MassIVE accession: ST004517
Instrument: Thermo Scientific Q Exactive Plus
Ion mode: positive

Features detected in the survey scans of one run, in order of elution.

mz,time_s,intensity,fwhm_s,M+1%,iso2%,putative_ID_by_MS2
87.0439,46,6.5e6,3,-,-,
86.0599,46,6.3e6,4,-,-,
115.0862,46,5.0e6,3,-,-,
116.0339,46,4.9e6,4,-,-,
148.0599,47,4.2e8,3,5,1,glutamic acid; C5H9NO4 [M+H]+
159.0760,47,9.3e7,3,6,-,
219.0260,47,5.5e7,3,6,7,
162.1120,47,5.3e7,3,7,-,C7H16NO3+
203.0519,47,4.7e7,3,-,-,
114.0659,47,4.4e7,2,-,-,
102.0547,47,4.3e7,3,4,-,
381.0781,47,2.2e7,3,10,-,
247.1394,47,2.0e7,3,-,-,C9H19N4O4+
272.1709,47,1.7e7,3,11,-,
166.0528,47,1.1e7,3,-,-,
266.1227,47,9.8e6,3,-,-,
229.1290,47,9.4e6,3,-,-,
177.0865,47,6.6e6,3,-,-,
490.1750,47,6.4e6,2,-,-,
357.2233,47,5.9e6,3,-,-,
365.1043,47,5.8e6,3,-,-,
113.0705,47,5.6e6,3,-,-,
186.0158,47,4.7e6,3,-,-,
259.1394,47,4.6e6,3,-,-,
252.1071,47,4.5e6,3,-,-,
170.0419,47,4.5e6,3,-,-,
132.0764,48,1.6e8,2,4,9,
143.1176,48,2.1e7,2,-,-,C7H15N2O+
160.0964,48,1.1e7,4,7,-,
175.0710,48,9.1e6,2,-,-,
205.1178,48,7.9e6,8,9,-,
321.0574,48,7.5e6,3,-,-,
221.1126,48,6.9e6,3,-,-,
235.0919,48,6.4e6,3,-,-,
310.1124,48,6.1e6,3,-,-,
276.1183,48,4.9e6,4,-,-,
453.0991,48,4.9e6,3,-,-,
236.1123,48,4.4e6,3,-,-,
146.1172,48,3.2e8,3,8,-,C7H16NO2+
104.0703,48,5.3e7,4,4,-,
